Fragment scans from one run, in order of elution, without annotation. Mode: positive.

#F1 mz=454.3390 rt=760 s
454.339 100
440.166 10
415.279 9
375.336 9
357.277 9
355.266 8
349.182 10
346.102 10
333.901 10
313.156 9
305.277 48
285.064 10
282.940 9
250.256 9
218.117 8
201.000 9
188.071 9
172.049 37
169.015 9
145.106 10
124.081 10
110.065 10

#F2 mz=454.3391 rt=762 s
454.340 100
412.297 10
393.290 10
385.257 9
350.218 9
317.136 10
305.275 15
219.013 10
216.084 9
213.091 12
202.991 9
189.083 10
186.944 10
181.055 9
172.049 19
152.071 9
151.075 8
149.081 9
149.020 11
133.103 9
119.931 10
111.020 8

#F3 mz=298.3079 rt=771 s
298.307 100
296.295 6
282.131 7
258.246 7
255.147 6
251.919 7
220.111 6
201.165 6
201.089 7
199.114 7
196.089 8
192.868 6
189.124 7
185.880 8
169.100 6
168.089 8
167.854 7
154.088 6
133.099 12
130.118 6
102.090 9
97.105 8

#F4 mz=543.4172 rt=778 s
543.418 100
495.849 28
441.384 14
417.212 18
380.229 13
333.047 15
318.163 13
291.960 13
291.872 15
256.014 14
255.055 14
254.902 14
253.138 15
235.137 20
215.970 15
207.241 13
187.011 14
168.106 15
165.089 13
129.993 13
128.119 17
120.968 13

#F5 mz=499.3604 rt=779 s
499.356 100
469.238 17
451.232 18
433.224 17
415.195 23
413.199 18
357.173 19
333.127 12
331.163 13
329.137 18
314.169 15
303.228 13
228.945 13
227.066 13
211.058 16
203.016 23
199.041 13
191.928 13
171.042 13
142.996 12
118.967 21
70.051 14

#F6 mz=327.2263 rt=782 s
327.226 100
325.211 16
290.210 14
284.294 13
282.110 15
280.117 16
271.249 13
259.205 14
257.156 15
245.889 12
233.894 13
229.149 11
214.899 12
213.877 13
192.870 11
182.158 17
182.131 16
174.989 11
141.983 12
135.119 11
124.085 15
105.076 19

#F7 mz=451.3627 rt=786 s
451.364 100
413.264 17
411.276 12
409.261 13
358.314 12
319.781 12
313.289 15
305.117 13
290.136 14
290.078 11
285.187 15
262.003 13
256.183 13
242.137 13
237.055 12
208.069 16
177.089 11
175.097 13
161.109 12
141.995 12
133.107 12
85.084 12

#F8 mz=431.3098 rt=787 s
431.310 100
429.379 99
389.380 9
387.366 13
372.352 12
371.347 28
370.343 53
344.324 7
316.306 11
302.284 9
233.208 11
207.146 41
168.099 9
165.089 35
154.147 7
153.140 10
151.072 11
148.112 43
136.109 24
134.093 11
133.089 9
128.109 16

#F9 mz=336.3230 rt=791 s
336.323 100
318.303 15
317.289 48
305.217 8
295.209 10
292.252 9
280.262 11
277.134 8
264.144 8
263.230 9
238.219 10
208.889 8
193.158 9
170.159 9
168.875 8
131.076 8
126.091 13
124.085 8
122.079 9
121.068 8
112.084 9
105.072 9

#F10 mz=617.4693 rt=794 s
617.470 100
615.455 36
558.001 14
539.995 11
477.983 17
475.994 20
458.739 10
415.950 15
415.884 11
413.128 10
393.973 13
361.307 10
339.245 34
338.225 14
337.231 31
335.209 11
323.278 10
321.233 14
301.144 10
175.137 13
166.005 12
135.111 11

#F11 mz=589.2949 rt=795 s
302.154 20
301.152 100
299.136 4
289.148 6
288.143 24
273.155 4

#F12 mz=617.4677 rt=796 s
617.468 100
615.461 72
615.357 26
614.597 29
588.231 27
573.417 27
558.004 48
540.001 49
539.314 27
538.484 23
491.233 24
393.976 25
337.234 28
336.253 22
335.221 27
321.236 35
319.219 22
290.935 22
279.286 22
206.960 22
181.962 24
137.055 28

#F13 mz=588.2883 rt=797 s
588.287 3
302.154 20
301.152 100
299.136 3
289.146 5
288.144 23

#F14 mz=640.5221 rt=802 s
640.524 100
638.913 9
637.481 10
607.487 10
582.505 9
581.510 27
580.509 69
476.186 9
473.149 14
457.148 10
397.267 9
365.226 9
346.696 9
335.223 12
310.995 9
303.192 10
277.250 9
253.128 10
247.136 10
242.165 9
235.212 12
145.019 10

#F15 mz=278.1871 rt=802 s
249.147 22
248.138 16
236.143 9
234.125 19
229.010 9
221.116 8
218.108 10
206.097 9
196.050 9
192.090 9
181.156 9
180.112 8
157.100 10
150.025 11
149.061 11
149.022 100
145.083 9
144.078 17
142.078 10
140.127 9
131.085 9
107.088 10

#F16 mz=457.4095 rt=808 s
457.410 100
413.261 9
388.375 27
387.368 32
371.345 25
370.342 63
304.294 9
302.277 11
302.151 7
249.171 7
235.175 13
233.189 7
231.148 8
213.078 9
191.028 7
184.886 7
173.127 7
156.136 15
148.111 23
123.037 8
105.069 7
91.052 8

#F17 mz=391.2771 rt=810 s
389.336 11
389.233 13
345.309 11
345.201 10
343.172 11
319.148 12
316.160 8
288.264 9
237.179 8
225.075 8
203.185 12
193.047 8
188.973 8
179.173 9
177.162 17
177.030 10
167.032 14
161.134 11
150.024 20
149.022 100
125.961 9
100.930 8

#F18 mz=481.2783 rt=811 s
481.277 100
403.355 8
340.285 9
316.119 9
312.893 10
302.137 8
293.203 9
283.172 9
237.070 8
236.995 10
226.056 9
189.003 9
186.030 8
170.029 9
165.127 8
150.028 8
148.028 9
141.018 8
140.070 8
124.082 10
98.120 10
93.067 8

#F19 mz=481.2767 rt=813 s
481.277 100
427.030 8
425.138 8
395.113 8
357.078 9
325.679 7
297.045 7
271.166 10
255.117 8
253.098 9
243.738 8
228.054 9
193.193 8
189.090 7
177.151 8
147.120 9
139.014 8
130.126 8
122.938 8
121.065 8
101.067 8
98.958 7

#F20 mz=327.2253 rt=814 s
327.227 100
325.202 11
286.284 9
284.296 25
257.268 11
230.121 9
228.889 10
228.174 9
225.047 11
220.870 18
217.878 11
215.891 12
210.910 11
202.869 10
192.870 10
187.144 10
184.086 9
148.098 11
147.123 10
115.967 17
105.063 10
86.054 12

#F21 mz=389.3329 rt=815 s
389.328 29
387.371 11
387.126 9
370.347 11
328.346 9
307.171 9
304.258 9
293.118 9
290.151 9
278.747 9
271.939 9
231.120 8
221.152 9
203.142 8
192.878 8
171.127 11
152.060 9
151.011 8
149.021 100
121.024 13
105.069 10
96.089 9

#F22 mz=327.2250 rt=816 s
327.225 100
325.209 11
273.190 6
258.884 5
256.255 9
255.079 6
243.872 10
243.136 6
233.893 14
230.855 6
221.806 5
215.882 6
210.878 8
202.871 6
199.903 5
192.872 9
187.223 6
186.219 6
170.989 6
167.115 5
152.146 7
148.082 5

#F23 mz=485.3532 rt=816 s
485.352 100
483.368 7
482.278 4
479.888 5
453.347 5
442.374 6
423.325 5
375.355 4
349.183 5
321.239 4
318.300 5
315.974 5
288.151 5
275.100 5
257.188 4
244.117 4
243.133 4
229.199 5
217.051 4
210.039 4
208.992 6
162.917 4

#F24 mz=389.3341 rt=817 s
389.335 17
387.295 9
387.236 9
387.175 10
343.269 10
343.224 14
342.165 10
297.072 10
291.195 11
274.196 17
214.150 11
189.079 10
185.895 9
176.956 10
176.069 10
167.989 10
149.022 100
139.120 12
136.114 10
133.111 10
124.069 10
105.071 11

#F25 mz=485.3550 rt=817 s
485.355 100
483.587 7
447.285 6
446.424 7
417.736 7
374.297 8
358.158 7
329.189 6
327.288 6
327.227 6
324.156 7
315.811 7
313.276 6
309.691 8
305.299 8
233.960 7
203.094 6
175.073 7
161.048 6
158.969 7
121.061 7
109.101 8

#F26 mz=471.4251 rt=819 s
471.424 100
469.387 20
427.248 11
388.368 16
387.431 8
387.365 43
371.340 27
370.341 72
369.218 8
339.138 8
302.277 24
286.126 10
249.195 21
242.074 8
202.164 8
184.888 10
180.106 9
170.153 8
153.139 11
149.055 8
148.109 21
120.098 8

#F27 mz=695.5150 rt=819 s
695.513 100
693.512 22
693.102 10
689.480 8
552.515 11
398.264 18
397.269 20
379.266 11
357.278 14
322.235 13
321.233 41
319.231 9
319.208 11
273.193 8
266.172 8
239.139 8
209.107 9
201.172 11
190.890 8
180.130 8
140.092 8
121.028 11

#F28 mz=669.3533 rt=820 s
667.512 12
667.492 10
667.396 19
634.346 13
633.321 8
434.220 10
433.211 9
415.204 49
357.276 19
355.259 11
343.223 10
301.978 7
284.805 9
254.241 8
251.121 8
241.192 9
237.147 9
209.158 9
198.085 23
197.077 100
179.065 19
161.055 12

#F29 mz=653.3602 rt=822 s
653.365 12
636.346 31
635.351 34
513.241 42
418.222 33
417.222 63
399.209 13
391.198 11
371.224 16
347.181 36
331.151 22
329.176 20
278.106 18
277.103 100
261.111 17
251.135 12
249.114 12
237.147 21
221.164 11
167.105 20
162.005 11
141.124 15

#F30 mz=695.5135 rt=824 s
695.515 90
693.510 16
692.478 12
654.435 7
552.540 8
496.319 7
454.227 7
397.253 8
396.303 7
396.252 24
395.249 100
357.135 7
351.150 7
337.259 7
323.308 6
323.258 13
321.234 11
221.128 7
219.032 7
199.106 8
176.055 7
123.121 8

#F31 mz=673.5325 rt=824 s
373.267 18
357.278 10
356.259 32
355.257 100
339.250 7
338.248 7
337.294 10
337.247 26
319.236 12
310.256 23
309.251 48
263.227 7
259.163 7
245.148 22
243.169 7
230.157 7
227.142 19
215.175 10
213.158 9
161.130 11
135.113 18
105.071 9

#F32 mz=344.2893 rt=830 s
344.289 100
329.274 9
328.328 12
324.138 10
301.180 11
301.136 13
259.184 10
255.175 11
249.180 10
237.164 10
233.896 11
216.144 9
214.155 10
204.141 12
188.118 13
187.135 10
177.040 9
173.093 11
146.918 14
138.104 12
135.079 12
113.060 13

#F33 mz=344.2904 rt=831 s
344.292 100
342.294 13
329.272 14
311.807 13
303.174 17
303.143 15
292.809 17
287.221 12
271.160 12
245.006 12
242.158 12
241.181 14
238.120 14
230.187 12
213.127 12
210.971 14
210.007 12
204.144 12
201.884 16
169.081 11
140.994 13
121.065 14

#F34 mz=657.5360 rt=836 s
358.278 24
357.273 100
339.268 5
283.257 13
265.245 10
261.184 5
250.188 5
249.184 6
247.239 9
247.170 8
243.208 5
215.176 11
213.162 5
201.162 7
195.167 5
195.137 10
181.124 8
163.144 9
149.130 11
147.116 6
135.114 6
121.098 6

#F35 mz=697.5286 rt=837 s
697.530 100
695.519 7
695.510 10
563.508 2
554.148 2
550.527 2
548.645 2
398.271 13
397.341 2
397.267 44
358.273 3
325.251 2
324.997 3
324.257 10
323.251 40
322.239 3
321.237 8
234.179 2
225.895 2
191.019 2
186.128 2
165.083 2

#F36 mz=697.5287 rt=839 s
697.529 100
695.512 26
646.683 1
518.061 1
399.274 3
398.272 8
397.340 3
397.266 43
389.291 1
379.256 2
359.294 1
358.286 2
357.792 1
325.255 2
324.255 9
323.251 39
322.238 5
321.235 26
223.139 1
187.086 2
166.129 2
97.892 2

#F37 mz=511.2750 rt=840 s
509.423 19
508.398 35
492.404 16
490.397 12
473.235 13
469.783 13
414.403 15
408.782 23
381.794 28
338.925 12
336.802 28
318.792 12
282.119 14
269.124 14
195.082 12
186.095 14
175.144 14
160.076 31
158.968 17
149.046 12
144.932 13
142.938 100

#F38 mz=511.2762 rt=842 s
490.474 10
415.797 16
398.713 12
379.800 10
343.810 11
336.797 10
318.780 14
316.787 12
291.802 12
269.176 12
262.249 30
262.153 11
231.087 10
160.952 12
160.070 10
158.963 11
144.935 11
142.936 100
135.123 16
135.081 10
132.040 14
95.086 11

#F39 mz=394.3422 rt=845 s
394.343 100
324.260 2
323.255 5
322.250 4
282.219 1
251.163 1
135.098 2
134.095 16
106.066 1

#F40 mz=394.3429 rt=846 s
394.343 100
324.260 1
323.256 5
322.249 3
282.217 1
135.098 2
134.095 20

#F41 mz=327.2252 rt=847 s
327.225 100
325.206 15
276.872 7
263.882 11
256.882 7
253.899 12
245.027 7
238.881 13
233.901 9
232.852 6
230.863 11
216.887 11
215.888 12
203.894 8
192.875 11
186.218 8
174.857 8
129.074 9
128.075 6
125.063 8
114.089 15
105.074 8

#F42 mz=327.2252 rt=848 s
327.225 100
325.210 15
280.123 7
251.909 7
245.884 11
243.883 15
239.137 7
234.910 7
228.894 8
217.880 13
215.888 11
210.883 12
199.024 7
186.222 12
181.019 7
173.981 8
158.999 8
128.954 7
125.085 7
115.965 11
100.077 7
97.063 8

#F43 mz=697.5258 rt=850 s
697.523 53
695.511 100
647.882 10
563.366 8
425.257 7
398.281 7
373.240 8
371.870 8
367.243 12
359.016 10
338.293 7
329.207 8
321.237 42
317.183 9
314.890 10
281.081 12
264.266 11
261.182 8
233.170 8
202.127 9
176.087 10
175.131 8

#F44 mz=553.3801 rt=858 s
553.388 50
551.347 12
452.293 7
430.994 7
415.265 8
385.211 8
327.191 7
324.220 7
314.181 19
313.176 72
312.153 8
265.248 8
264.205 7
263.191 12
220.213 7
219.208 8
169.029 8
153.128 7
149.128 8
144.933 11
142.937 100
136.079 7

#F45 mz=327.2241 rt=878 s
327.225 100
325.209 14
263.888 10
243.881 11
238.873 9
235.895 13
233.896 35
228.891 15
222.863 11
217.880 12
215.888 17
210.879 9
207.117 7
192.869 11
190.895 8
178.976 7
167.091 8
159.078 8
126.970 14
116.969 11
112.986 8
98.960 16

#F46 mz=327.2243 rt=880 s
327.225 100
325.265 7
325.213 21
279.908 9
261.890 9
245.880 8
243.879 10
238.876 12
233.898 15
230.863 14
228.891 7
220.865 14
215.887 14
202.868 9
192.867 10
186.215 11
177.003 11
152.065 8
128.985 12
115.964 14
85.067 7
57.964 9

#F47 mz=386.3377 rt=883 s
370.306 100
346.232 59
345.260 63
338.377 74
317.215 74
301.249 58
300.222 68
286.052 66
248.089 58
246.183 82
235.196 66
232.931 67
220.192 58
214.248 68
193.104 76
177.120 73
177.051 60
173.122 58
143.081 66
107.083 67
95.082 60
93.067 65

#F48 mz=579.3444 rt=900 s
579.342 100
577.422 18
575.863 13
500.910 12
473.794 11
453.195 21
451.238 14
435.273 11
343.217 19
343.114 11
328.220 23
308.245 13
287.106 11
273.187 11
255.044 11
233.037 12
164.910 11
158.961 13
155.958 15
151.179 14
146.911 11
140.066 10

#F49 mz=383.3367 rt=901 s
383.337 100
368.316 13
355.338 4
343.217 4
339.255 4
315.187 9
239.062 4
229.970 4
224.946 4
214.997 5
214.247 6
213.136 5
190.999 4
189.132 4
188.123 7
187.166 4
187.120 66
186.114 14
174.112 9
173.109 6
136.931 6
130.160 4

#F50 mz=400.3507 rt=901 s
400.353 100
398.337 11
384.317 10
357.094 9
353.131 8
340.283 10
286.079 9
283.136 10
258.101 9
250.144 9
218.115 9
201.238 8
192.101 9
186.123 10
174.907 8
172.131 10
159.131 9
148.973 10
141.181 9
128.947 9
117.960 9
115.963 10

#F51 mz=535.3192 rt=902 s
535.317 100
533.352 15
490.730 16
471.793 18
457.457 15
408.782 16
381.797 16
379.790 14
343.224 16
336.808 19
334.814 15
309.181 16
301.236 15
293.108 15
291.810 16
280.854 24
263.097 15
231.096 14
218.864 15
205.025 14
199.111 18
116.968 14

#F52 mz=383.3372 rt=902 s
383.338 100
381.185 4
378.222 4
369.318 4
368.315 12
297.234 4
214.250 6
214.142 4
213.133 7
200.125 7
200.072 4
199.120 4
197.033 4
191.075 4
188.124 14
187.121 65
186.108 9
175.107 4
163.995 4
151.011 4
108.887 4
91.055 4

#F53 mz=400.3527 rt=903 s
400.351 100
398.432 13
398.338 37
398.297 13
384.330 11
266.026 11
265.174 12
247.176 12
246.184 11
234.076 12
232.928 12
229.164 11
204.161 15
189.008 11
187.005 12
175.144 14
172.128 11
162.987 11
161.096 13
154.974 13
145.019 15
143.012 12

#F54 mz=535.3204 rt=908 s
535.321 100
426.793 19
409.800 17
378.717 12
377.063 13
369.143 11
363.783 11
363.103 11
354.818 11
336.807 11
309.818 15
295.031 12
280.266 13
274.809 11
271.141 11
245.922 14
209.075 11
198.952 11
187.005 11
179.895 15
174.900 12
162.041 12

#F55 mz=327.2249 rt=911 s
327.225 100
325.209 15
261.888 13
251.905 7
240.861 10
239.888 7
235.896 10
233.896 15
231.889 9
228.886 7
220.871 13
215.883 15
210.881 15
202.857 12
186.217 12
174.855 8
173.124 8
158.964 10
158.906 7
157.838 7
153.986 7
116.974 8

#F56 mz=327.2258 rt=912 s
327.224 100
325.217 14
271.209 10
257.156 10
252.922 14
242.870 10
238.871 12
235.891 10
233.898 14
230.851 9
228.893 10
222.864 9
220.867 12
210.878 11
204.857 9
187.220 9
186.216 17
174.978 10
162.051 9
159.970 14
159.006 11
117.958 10

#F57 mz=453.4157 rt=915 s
453.414 100
451.394 10
383.241 6
373.252 8
358.169 9
357.109 7
351.207 8
342.143 7
341.089 8
321.125 7
315.182 6
315.112 8
311.159 7
298.221 9
274.796 9
256.914 7
255.168 7
193.188 10
189.151 6
183.211 8
172.127 8
95.084 9

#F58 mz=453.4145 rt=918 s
453.415 100
414.267 7
410.142 8
408.775 7
407.317 9
385.232 9
383.965 8
335.040 8
312.982 7
301.143 6
287.086 8
286.113 11
275.696 11
264.256 14
256.014 7
243.202 8
231.036 7
214.989 7
213.000 7
185.094 8
172.088 9
163.083 10

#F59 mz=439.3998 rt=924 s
439.398 100
375.138 9
355.250 9
344.229 11
327.772 10
327.228 15
324.122 9
313.282 8
307.054 9
303.096 8
292.787 9
288.071 9
263.063 8
230.038 8
214.946 13
204.961 9
201.075 9
193.078 10
188.995 8
116.045 8
109.074 10
93.056 9

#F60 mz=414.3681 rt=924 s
414.369 100
412.264 10
411.462 10
349.136 10
345.203 11
339.997 13
327.189 10
326.219 12
325.172 11
318.149 11
299.192 10
286.040 11
251.017 11
244.016 13
224.063 14
212.050 12
207.132 10
189.907 10
173.000 10
172.113 15
137.137 10
116.056 10

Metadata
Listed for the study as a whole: Homo sapiens, Rattus norvegicus
Acquired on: maXis
Preparation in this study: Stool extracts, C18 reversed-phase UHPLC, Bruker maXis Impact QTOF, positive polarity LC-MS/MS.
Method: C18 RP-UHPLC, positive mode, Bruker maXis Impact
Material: stool
Data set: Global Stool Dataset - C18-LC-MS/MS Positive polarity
